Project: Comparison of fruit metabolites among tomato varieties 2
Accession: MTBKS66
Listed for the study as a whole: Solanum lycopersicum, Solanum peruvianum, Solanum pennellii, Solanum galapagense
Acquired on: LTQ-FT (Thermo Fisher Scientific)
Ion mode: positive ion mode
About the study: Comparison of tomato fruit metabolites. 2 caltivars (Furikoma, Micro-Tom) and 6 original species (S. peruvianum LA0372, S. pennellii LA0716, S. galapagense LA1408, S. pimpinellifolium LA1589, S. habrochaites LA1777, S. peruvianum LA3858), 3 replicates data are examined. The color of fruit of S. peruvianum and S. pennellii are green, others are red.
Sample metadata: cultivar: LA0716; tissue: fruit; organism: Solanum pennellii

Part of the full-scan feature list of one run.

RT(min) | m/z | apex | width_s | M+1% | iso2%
46.66 | 1098.545 | 1.3e4 | 26 | - | -
46.70 | 864.351 | 9.9e4 | 20 | 36 | 75
46.70 | 1022.678 | 8.9e4 | 14 | 33 | -
46.70 | 752.436 | 6.3e4 | 20 | 95 | -
46.70 | 941.578 | 6.0e4 | 10 | - | -
46.70 | 1240.754 | 5.9e4 | 12 | 115 | -
46.70 | 299.150 | 4.5e4 | 14 | - | -
46.70 | 1482.976 | 4.1e4 | 12 | 88 | -
46.70 | 1249.241 | 3.2e4 | 18 | - | -
46.70 | 959.606 | 2.5e4 | 14 | - | -
46.70 | 716.519 | 2.3e4 | 12 | - | -
46.70 | 868.337 | 2.0e4 | 42 | - | -
46.73 | 723.488 | 9.1e4 | 18 | - | -
46.73 | 999.579 | 4.7e4 | 16 | - | -
46.73 | 369.230 | 3.5e4 | 8 | - | -
46.73 | 1204.774 | 3.4e4 | 6 | 51 | -
46.73 | 995.577 | 2.6e4 | 20 | - | -
46.73 | 1006.086 | 2.6e4 | 10 | - | -
46.73 | 760.424 | 2.2e4 | 17 | - | -
46.73 | 977.685 | 1.5e4 | 18 | - | -
46.76 | 1097.598 | 1.8e5 | 46 | 50 | 17
46.76 | 401.257 | 3.1e4 | 16 | - | -
46.76 | 994.716 | 2.7e4 | 16 | - | -
46.76 | 994.526 | 2.0e4 | 18 | - | -
46.79 | 744.448 | 1.5e4 | 14 | - | -
46.82 | 712.544 | 8.1e4 | 23 | 31 | -
46.85 | 235.179 | 5.8e4 | 18 | - | -
46.85 | 414.323 | 2.2e4 | 8 | - | -
46.85 | 458.349 | 2.0e4 | 8 | - | -
46.89 | 717.529 | 1.0e5 | 12 | - | -
46.89 | 236.185 | 9.3e4 | 26 | - | -
46.89 | 379.040 | 8.1e4 | 22 | - | -
46.89 | 378.032 | 7.9e4 | 22 | - | -
46.89 | 376.035 | 7.8e4 | 14 | - | -
46.89 | 1123.692 | 7.8e4 | 14 | - | -
46.89 | 810.423 | 7.2e4 | 12 | 67 | -
46.89 | 1139.662 | 5.6e4 | 8 | 48 | -
46.89 | 235.183 | 5.0e4 | 14 | - | -
46.89 | 1055.077 | 2.7e4 | 12 | - | -
46.89 | 308.002 | 2.4e4 | 22 | - | -
46.89 | 309.999 | 2.3e4 | 15 | - | -
46.89 | 716.541 | 1.5e4 | 10 | - | -
46.92 | 485.314 | 6.0e4 | 12 | - | -
46.92 | 381.037 | 2.3e4 | 20 | - | -
46.92 | 382.031 | 1.6e4 | 16 | - | -
46.95 | 325.671 | 4.0e4 | 23 | - | -
46.99 | 611.290 | 2.1e4 | 24 | - | -
46.99 | 378.043 | 1.3e4 | 18 | - | -
47.02 | 573.379 | 4.5e4 | 12 | - | -
47.02 | 997.577 | 1.7e4 | 16 | - | -
47.02 | 994.524 | 1.6e4 | 10 | - | -
47.02 | 528.794 | 1.5e4 | 14 | - | -
47.06 | 752.939 | 5.4e4 | 10 | 46 | -
47.06 | 1241.233 | 5.0e4 | 15 | - | -
47.06 | 1005.580 | 3.1e4 | 13 | - | -
47.06 | 760.926 | 2.4e4 | 13 | - | -
47.06 | 401.255 | 1.8e4 | 15 | - | -
47.06 | 996.548 | 1.5e4 | 36 | - | -
47.09 | 1022.680 | 6.8e4 | 23 | 47 | -
47.09 | 1240.744 | 5.8e4 | 15 | 104 | -
47.09 | 1047.679 | 5.1e4 | 29 | 57 | -
47.09 | 299.150 | 4.5e4 | 10 | - | -
47.09 | 941.580 | 3.9e4 | 19 | - | -
47.09 | 387.234 | 3.7e4 | 31 | - | -
47.09 | 511.292 | 3.5e4 | 55 | - | -
47.09 | 1102.721 | 3.3e4 | 103 | - | -
47.09 | 1249.242 | 3.2e4 | 17 | 88 | -
47.09 | 576.379 | 2.9e4 | 13 | - | -
47.09 | 1242.257 | 2.9e4 | 15 | - | -
47.09 | 1008.640 | 2.5e4 | 27 | - | -
47.09 | 995.719 | 1.2e4 | 22 | - | -
47.12 | 996.602 | 1.6e5 | 21 | 75 | -
47.12 | 723.490 | 7.4e4 | 21 | 42 | -
47.12 | 573.382 | 6.7e4 | 15 | - | -
47.12 | 1015.554 | 4.2e4 | 46 | 83 | -
47.12 | 610.283 | 3.2e4 | 57 | - | -
47.12 | 1241.732 | 2.5e4 | 19 | - | -
47.16 | 995.602 | 1.1e5 | 25 | - | -
47.16 | 866.350 | 6.0e4 | 10 | - | -
47.16 | 471.307 | 5.0e4 | 19 | - | -
47.16 | 999.554 | 4.6e4 | 27 | - | -
47.16 | 941.556 | 3.1e4 | 17 | 52 | -
47.16 | 1482.981 | 2.9e4 | 17 | 65 | -
47.16 | 528.797 | 1.9e4 | 49 | - | -
47.16 | 1097.543 | 1.7e4 | 84 | - | -
47.19 | 752.438 | 6.2e4 | 29 | - | -
47.19 | 977.656 | 5.3e4 | 25 | - | -
47.19 | 559.366 | 3.0e4 | 27 | - | -
47.19 | 1015.525 | 2.2e4 | 25 | - | -
47.19 | 717.525 | 2.1e4 | 13 | - | -
47.19 | 1009.646 | 2.0e4 | 23 | - | -
47.19 | 997.047 | 1.6e4 | 19 | - | -
47.19 | 997.073 | 1.6e4 | 25 | - | -
47.19 | 994.539 | 1.3e4 | 19 | - | -
47.23 | 1004.583 | 3.3e4 | 25 | - | -
47.23 | 506.325 | 2.5e4 | 27 | - | -
47.23 | 988.606 | 1.6e4 | 15 | - | -
47.26 | 299.151 | 4.7e4 | 17 | - | -
47.26 | 998.105 | 3.6e4 | 27 | - | -
47.26 | 999.579 | 3.2e4 | 25 | - | -
47.26 | 1097.574 | 1.9e4 | 12 | - | -
47.26 | 744.450 | 1.8e4 | 15 | - | -
47.26 | 506.348 | 1.4e4 | 23 | - | -
47.30 | 1205.819 | 3.8e4 | 10 | - | -
47.30 | 1018.584 | 2.2e4 | 34 | - | -
47.30 | 1000.560 | 2.2e4 | 21 | - | -
47.30 | 998.663 | 1.8e4 | 48 | - | -
47.33 | 471.306 | 4.8e4 | 11 | 37 | -
47.33 | 236.185 | 4.6e4 | 11 | - | -
47.33 | 978.659 | 4.2e4 | 23 | - | -
47.33 | 716.520 | 4.0e4 | 15 | - | -
47.33 | 995.685 | 3.0e4 | 31 | - | -
47.33 | 471.279 | 1.5e4 | 23 | - | -
47.37 | 977.685 | 2.5e4 | 27 | - | -
47.37 | 864.333 | 1.5e4 | 44 | - | -
47.40 | 977.548 | 7.0e4 | 27 | - | -
47.40 | 1005.579 | 2.5e4 | 28 | - | -
47.44 | 717.535 | 1.0e5 | 28 | 21 | -
47.44 | 457.284 | 4.6e4 | 34 | - | -
47.44 | 309.999 | 2.4e4 | 15 | - | -
47.48 | 377.043 | 7.0e4 | 23 | - | -
47.48 | 1140.674 | 2.8e4 | 15 | - | -
47.48 | 811.429 | 1.7e4 | 23 | - | -
47.48 | 540.615 | 1.4e4 | 13 | - | -
47.51 | 1118.742 | 2.4e4 | 15 | - | -
47.51 | 326.173 | 1.6e4 | 15 | - | -
47.55 | 485.315 | 5.0e4 | 17 | - | -
47.55 | 1055.087 | 2.5e4 | 44 | 71 | -
47.58 | 1017.573 | 3.3e4 | 26 | - | -
47.58 | 469.358 | 1.8e4 | 11 | - | -
47.62 | 380.035 | 1.5e5 | 34 | - | -
47.62 | 1206.836 | 3.7e4 | 28 | - | -
47.65 | 1098.599 | 7.0e4 | 17 | - | -
47.65 | 994.580 | 5.7e4 | 17 | - | -
47.65 | 1016.530 | 1.3e4 | 19 | - | -
47.69 | 471.290 | 1.3e5 | 23 | 20 | -
47.69 | 977.550 | 9.4e4 | 13 | 34 | -
47.69 | 299.151 | 3.4e4 | 15 | - | -
47.69 | 573.381 | 3.3e4 | 15 | - | -
47.69 | 388.244 | 3.0e4 | 17 | - | -
47.69 | 1004.584 | 2.8e4 | 8 | 137 | -
47.69 | 941.579 | 2.5e4 | 13 | - | -
47.69 | 1241.237 | 2.4e4 | 15 | - | -
47.69 | 559.366 | 2.3e4 | 15 | - | -
47.69 | 1006.079 | 2.3e4 | 15 | - | -
47.69 | 998.659 | 1.1e4 | 21 | - | -
47.72 | 994.601 | 1.2e5 | 21 | 67 | -
47.72 | 471.307 | 3.8e4 | 19 | 45 | 66
47.72 | 471.314 | 1.5e4 | 17 | - | -
47.76 | 997.099 | 8.3e4 | 15 | 27 | -
47.76 | 941.602 | 7.6e4 | 15 | 57 | -
47.76 | 997.600 | 4.9e4 | 17 | - | -
47.76 | 716.520 | 3.6e4 | 11 | - | -
47.76 | 980.609 | 1.8e4 | 21 | - | -
47.76 | 534.369 | 1.8e4 | 29 | - | -
47.76 | 1000.557 | 1.5e4 | 19 | - | -
47.76 | 1015.617 | 1.2e4 | 30 | - | -
47.79 | 1098.607 | 5.1e4 | 11 | - | -
47.79 | 999.578 | 4.1e4 | 19 | - | -
47.79 | 1206.849 | 3.0e4 | 21 | - | -
47.83 | 1009.618 | 1.1e4 | 16 | - | -
47.90 | 1029.594 | 6.5e4 | 12 | 55 | -
47.90 | 1013.618 | 4.6e4 | 12 | 53 | -
47.90 | 991.630 | 1.7e4 | 10 | - | -
47.93 | 236.185 | 1.0e5 | 40 | - | -
47.93 | 585.457 | 3.9e4 | 18 | 34 | -
47.93 | 747.513 | 3.1e4 | 26 | 46 | -
47.93 | 308.002 | 3.0e4 | 22 | - | -
47.93 | 1008.616 | 2.0e4 | 21 | - | -
47.93 | 249.206 | 1.5e4 | 24 | - | -
47.97 | 764.539 | 4.2e4 | 20 | 41 | -
47.97 | 485.321 | 1.4e4 | 20 | - | -
47.97 | 708.054 | 1.3e4 | 14 | - | -
47.97 | 520.341 | 1.1e4 | 18 | - | -
48.00 | 1027.630 | 9.8e4 | 14 | 48 | -
48.00 | 1022.634 | 6.5e4 | 12 | 53 | -
48.00 | 1218.855 | 6.5e4 | 18 | 69 | 23
48.00 | 485.305 | 4.2e4 | 18 | - | -
48.00 | 737.501 | 3.1e4 | 14 | 34 | -
48.00 | 1005.644 | 2.1e4 | 10 | - | -
48.00 | 587.393 | 1.5e4 | 8 | - | -
48.00 | 1219.793 | 1.1e4 | 10 | - | -
48.03 | 379.040 | 8.7e4 | 119 | - | -
48.03 | 1036.690 | 7.8e4 | 14 | 46 | -
48.03 | 880.356 | 2.6e4 | 18 | - | -
48.03 | 1022.699 | 2.3e4 | 12 | - | -
48.03 | 879.362 | 2.0e4 | 10 | - | -
48.03 | 427.395 | 1.6e4 | 35 | - | -
48.06 | 332.679 | 3.1e4 | 12 | - | -
48.06 | 1050.704 | 1.4e4 | 10 | - | -
48.06 | 486.323 | 1.2e4 | 14 | - | -
48.06 | 336.327 | 1.1e4 | 12 | - | -
48.10 | 401.256 | 3.4e4 | 19 | - | -
48.10 | 503.325 | 1.4e4 | 27 | - | -
48.20 | 381.037 | 3.0e4 | 110 | - | -
48.20 | 308.001 | 2.6e4 | 33 | - | -
48.20 | 609.260 | 2.0e4 | 34 | - | -
48.20 | 716.541 | 1.9e4 | 22 | - | -
48.20 | 662.442 | 1.1e4 | 11 | - | -
48.23 | 236.185 | 8.4e4 | 20 | - | -
48.23 | 1029.589 | 5.4e4 | 13 | 65 | -
48.23 | 337.275 | 3.5e4 | 11 | - | -
48.23 | 994.641 | 3.4e4 | 13 | 39 | -
48.23 | 1097.589 | 2.7e4 | 9 | - | -
48.23 | 380.029 | 2.5e4 | 25 | - | -
48.23 | 649.562 | 2.2e4 | 9 | - | -
48.23 | 744.558 | 2.2e4 | 30 | - | -
48.23 | 1204.831 | 1.5e4 | 11 | - | -
48.23 | 1123.643 | 1.3e4 | 28 | - | -
48.26 | 355.285 | 4.3e4 | 13 | - | -
48.26 | 1013.615 | 4.1e4 | 15 | 52 | -
48.26 | 811.424 | 3.6e4 | 34 | - | -
48.26 | 1015.570 | 1.9e4 | 11 | - | -
48.26 | 1103.716 | 1.3e4 | 36 | - | -
48.26 | 999.598 | 1.2e4 | 7 | - | -
48.28 | 377.043 | 9.8e4 | 75 | - | -
48.37 | 540.949 | 3.3e4 | 28 | - | -
48.44 | 879.363 | 1.7e4 | 20 | - | -
48.50 | 737.501 | 3.6e4 | 27 | - | -
48.50 | 969.625 | 1.8e4 | 18 | - | -
48.50 | 716.552 | 1.2e4 | 66 | - | -
48.50 | 774.462 | 1.2e4 | 16 | - | -
48.54 | 520.353 | 1.2e5 | 14 | 24 | -
48.54 | 1036.691 | 1.0e5 | 25 | 51 | 16
48.54 | 1218.855 | 7.4e4 | 26 | 72 | 25
48.57 | 1027.629 | 1.7e5 | 28 | 58 | 16
48.57 | 332.679 | 4.0e4 | 34 | 40 | -
48.57 | 773.460 | 3.5e4 | 16 | 76 | -
48.57 | 1022.604 | 1.7e4 | 14 | - | -
48.57 | 485.297 | 1.2e4 | 14 | - | -
48.61 | 520.351 | 1.2e5 | 64 | 25 | -
48.61 | 1022.633 | 1.0e5 | 25 | 61 | 24
48.61 | 878.360 | 3.9e4 | 32 | - | -
48.61 | 387.239 | 3.0e4 | 20 | - | -
48.61 | 1043.564 | 2.1e4 | 26 | 53 | -
48.61 | 1050.705 | 1.9e4 | 23 | 75 | -
48.61 | 1075.698 | 1.6e4 | 20 | - | -
48.61 | 573.377 | 1.4e4 | 18 | - | -
48.61 | 1028.590 | 1.2e4 | 27 | - | -
48.64 | 541.280 | 3.2e4 | 32 | - | -
48.64 | 1023.607 | 1.8e4 | 12 | - | -
48.64 | 587.394 | 1.7e4 | 20 | - | -
48.64 | 520.341 | 1.6e4 | 21 | - | -
48.64 | 881.360 | 1.4e4 | 30 | - | -
48.68 | 534.369 | 1.6e4 | 21 | - | -
48.71 | 401.255 | 3.5e4 | 19 | - | -
48.71 | 897.634 | 1.6e4 | 20 | - | -
48.71 | 499.329 | 1.6e4 | 12 | - | -
48.71 | 1218.789 | 1.4e4 | 23 | - | -
48.71 | 471.289 | 1.4e4 | 20 | - | -
48.75 | 1140.666 | 4.3e4 | 64 | - | -
48.75 | 308.001 | 2.6e4 | 16 | - | -
48.75 | 309.999 | 2.1e4 | 10 | - | -
48.78 | 540.949 | 3.2e4 | 22 | - | -
48.78 | 708.389 | 1.7e4 | 28 | - | -
48.78 | 249.207 | 1.6e4 | 82 | - | -
48.78 | 506.335 | 1.4e4 | 22 | - | -
48.81 | 610.287 | 1.2e5 | 14 | - | -
48.81 | 380.029 | 3.2e4 | 45 | - | -
48.81 | 266.233 | 1.9e4 | 26 | - | -
48.81 | 1123.643 | 1.6e4 | 10 | - | -
48.81 | 469.347 | 1.3e4 | 8 | - | -
48.81 | 810.395 | 1.2e4 | 24 | - | -
48.85 | 415.269 | 4.2e4 | 10 | - | -
48.85 | 1111.561 | 1.4e4 | 57 | - | -
48.85 | 380.038 | 1.2e4 | 55 | - | -
48.88 | 1141.668 | 1.9e4 | 37 | - | -
48.91 | 691.446 | 6.3e4 | 20 | 34 | -
48.91 | 798.614 | 1.8e4 | 10 | - | -
48.91 | 673.433 | 1.3e4 | 10 | - | -
48.94 | 1111.609 | 1.2e5 | 63 | 56 | 20
48.94 | 415.270 | 1.1e5 | 10 | 16 | -
48.94 | 485.305 | 8.2e4 | 18 | 27 | -
48.94 | 726.483 | 7.0e4 | 22 | 40 | -
48.94 | 503.324 | 5.4e4 | 10 | - | -
48.94 | 525.306 | 2.4e4 | 16 | - | -
48.94 | 614.486 | 1.6e4 | 18 | - | -
49.01 | 609.293 | 2.8e4 | 35 | - | -
49.01 | 1062.586 | 2.0e4 | 58 | - | -
49.01 | 1220.857 | 2.0e4 | 14 | - | -
49.01 | 700.540 | 1.6e4 | 29 | - | -
49.01 | 743.548 | 1.4e4 | 15 | - | -
49.04 | 387.239 | 2.1e4 | 43 | - | -
49.04 | 709.457 | 1.4e4 | 14 | - | -
49.04 | 699.438 | 1.4e4 | 10 | - | -
49.08 | 1028.634 | 7.7e4 | 27 | - | -
49.08 | 266.233 | 2.0e4 | 46 | - | -
49.08 | 1024.642 | 1.4e4 | 21 | - | -
49.11 | 1061.583 | 3.2e4 | 70 | - | -
49.15 | 1036.689 | 1.3e5 | 21 | 47 | 16
49.15 | 708.724 | 1.2e4 | 15 | - | -
49.18 | 499.329 | 1.2e5 | 15 | 17 | -
49.18 | 1022.634 | 8.0e4 | 23 | 55 | -
49.18 | 534.368 | 3.9e4 | 21 | - | -
49.18 | 721.458 | 2.3e4 | 15 | - | -
49.18 | 969.624 | 2.1e4 | 25 | - | -
49.18 | 570.460 | 2.0e4 | 67 | - | -
49.18 | 1027.588 | 1.9e4 | 60 | - | -
49.18 | 1125.620 | 1.7e4 | 31 | - | -
49.18 | 587.394 | 1.5e4 | 13 | - | -
49.18 | 1041.642 | 1.5e4 | 27 | - | -
49.18 | 738.481 | 1.4e4 | 9 | - | -
49.22 | 737.501 | 2.3e4 | 25 | - | -
49.22 | 457.282 | 2.1e4 | 86 | - | -
49.22 | 1046.605 | 1.2e4 | 15 | - | -
49.22 | 1022.729 | 1.1e4 | 22 | - | -
49.26 | 1007.651 | 3.3e4 | 21 | - | -
49.26 | 1005.610 | 2.3e4 | 21 | 58 | -
49.26 | 708.054 | 1.2e4 | 13 | - | -
49.29 | 542.810 | 1.2e4 | 15 | - | -
49.33 | 380.028 | 2.2e4 | 14 | - | -
49.33 | 526.433 | 2.0e4 | 18 | - | -
49.37 | 382.030 | 1.8e4 | 51 | - | -
49.37 | 831.518 | 1.4e4 | 17 | - | -
49.40 | 732.565 | 1.6e4 | 10 | - | -
49.43 | 610.289 | 1.3e5 | 72 | - | -
49.43 | 1139.664 | 6.9e4 | 106 | - | -
49.43 | 609.271 | 6.3e4 | 64 | - | -
49.43 | 308.001 | 2.7e4 | 43 | - | -
49.43 | 658.513 | 1.3e4 | 20 | - | -
49.43 | 897.634 | 1.1e4 | 18 | - | -
49.46 | 810.421 | 1.2e5 | 22 | 81 | -
49.46 | 377.043 | 9.0e4 | 53 | - | -
49.46 | 540.614 | 5.7e4 | 22 | 68 | -
49.46 | 1103.713 | 1.1e4 | 27 | - | -
49.49 | 738.511 | 7.6e4 | 45 | 38 | -
49.59 | 332.679 | 4.5e4 | 9 | - | -
49.59 | 1062.087 | 2.9e4 | 17 | - | -
49.59 | 708.390 | 2.4e4 | 22 | - | -
49.59 | 614.488 | 1.5e4 | 29 | - | -
49.59 | 708.724 | 1.3e4 | 13 | - | -
49.63 | 1022.634 | 1.4e5 | 17 | 49 | 33
49.63 | 520.351 | 1.4e5 | 11 | 23 | -
49.63 | 1218.853 | 2.0e4 | 17 | - | -
49.67 | 415.271 | 1.3e5 | 17 | 20 | -
49.67 | 1022.699 | 5.4e4 | 22 | 60 | -
49.67 | 1022.604 | 4.5e4 | 13 | 44 | 40
49.67 | 573.379 | 2.8e4 | 15 | - | -
49.67 | 1051.714 | 2.5e4 | 26 | - | -
49.67 | 1022.721 | 2.5e4 | 17 | 44 | -
49.67 | 1075.707 | 2.2e4 | 11 | - | -
49.67 | 285.134 | 2.0e4 | 15 | - | -
49.67 | 1033.617 | 1.9e4 | 13 | 107 | -
49.67 | 875.836 | 1.8e4 | 13 | - | -
49.67 | 619.533 | 1.8e4 | 113 | - | -
49.67 | 520.341 | 1.2e4 | 28 | - | -
49.67 | 550.798 | 1.2e4 | 22 | - | -
49.67 | 738.498 | 1.1e4 | 36 | - | -
49.70 | 1111.614 | 1.3e5 | 22 | 57 | -
49.70 | 737.504 | 6.5e4 | 15 | - | -
49.70 | 878.364 | 6.2e4 | 17 | 44 | 83
49.70 | 969.630 | 5.4e4 | 13 | 39 | -
49.70 | 773.463 | 4.8e4 | 15 | 88 | -
49.70 | 587.396 | 4.5e4 | 11 | - | -
49.70 | 541.283 | 2.5e4 | 22 | - | -
49.70 | 1025.124 | 2.3e4 | 15 | 88 | -
49.70 | 1111.558 | 1.6e4 | 28 | - | -
49.70 | 1112.589 | 1.2e4 | 13 | - | -
49.70 | 525.307 | 1.2e4 | 17 | - | -
49.74 | 332.680 | 4.9e4 | 15 | 38 | -
49.74 | 1005.606 | 2.1e4 | 17 | - | -
49.74 | 542.812 | 1.5e4 | 13 | - | -
49.74 | 1044.562 | 1.0e4 | 15 | - | -
49.77 | 486.317 | 1.1e5 | 20 | - | -
49.77 | 485.305 | 3.9e4 | 20 | - | -
49.77 | 1046.611 | 1.5e4 | 15 | - | -
49.77 | 415.264 | 1.1e4 | 15 | - | -
49.81 | 1005.648 | 1.4e5 | 22 | 51 | -
49.81 | 485.322 | 1.8e4 | 20 | - | -
49.81 | 1244.868 | 1.3e4 | 19 | - | -
49.81 | 378.047 | 1.1e4 | 54 | - | -
49.85 | 438.382 | 1.4e4 | 17 | - | -
49.92 | 332.678 | 2.9e4 | 11 | - | -
49.92 | 482.407 | 1.6e4 | 13 | - | -
49.99 | 308.001 | 2.7e4 | 47 | - | -
50.06 | 1141.666 | 2.0e4 | 36 | - | -
50.06 | 781.587 | 1.8e4 | 86 | - | -
50.06 | 607.266 | 1.6e4 | 21 | - | -
50.09 | 499.328 | 7.0e4 | 25 | 30 | -
50.09 | 1125.618 | 3.5e4 | 19 | 71 | -
50.09 | 526.433 | 2.3e4 | 23 | - | -
50.09 | 359.750 | 1.1e4 | 15 | - | -
50.12 | 391.285 | 6.5e4 | 25 | - | -
50.12 | 772.480 | 2.4e4 | 19 | 61 | -
50.15 | 798.615 | 2.5e4 | 28 | 56 | -
50.15 | 811.923 | 1.4e4 | 32 | - | -
50.15 | 999.564 | 1.2e4 | 9 | - | -
50.15 | 1068.585 | 1.1e4 | 9 | 111 | -
50.18 | 380.034 | 1.8e5 | 166 | - | -
50.18 | 609.270 | 7.4e4 | 28 | - | -
50.21 | 810.420 | 1.2e5 | 32 | 90 | -
50.21 | 540.614 | 5.8e4 | 30 | 75 | -
50.21 | 392.288 | 1.7e4 | 23 | - | -
50.21 | 482.407 | 1.5e4 | 22 | - | -
50.21 | 391.280 | 1.1e4 | 25 | - | -
50.24 | 376.043 | 4.6e4 | 34 | - | -
50.24 | 744.558 | 2.1e4 | 111 | - | -
50.24 | 810.399 | 1.4e4 | 21 | 90 | -
50.31 | 1019.661 | 1.7e4 | 9 | - | -
50.31 | 1041.638 | 1.6e4 | 28 | - | -
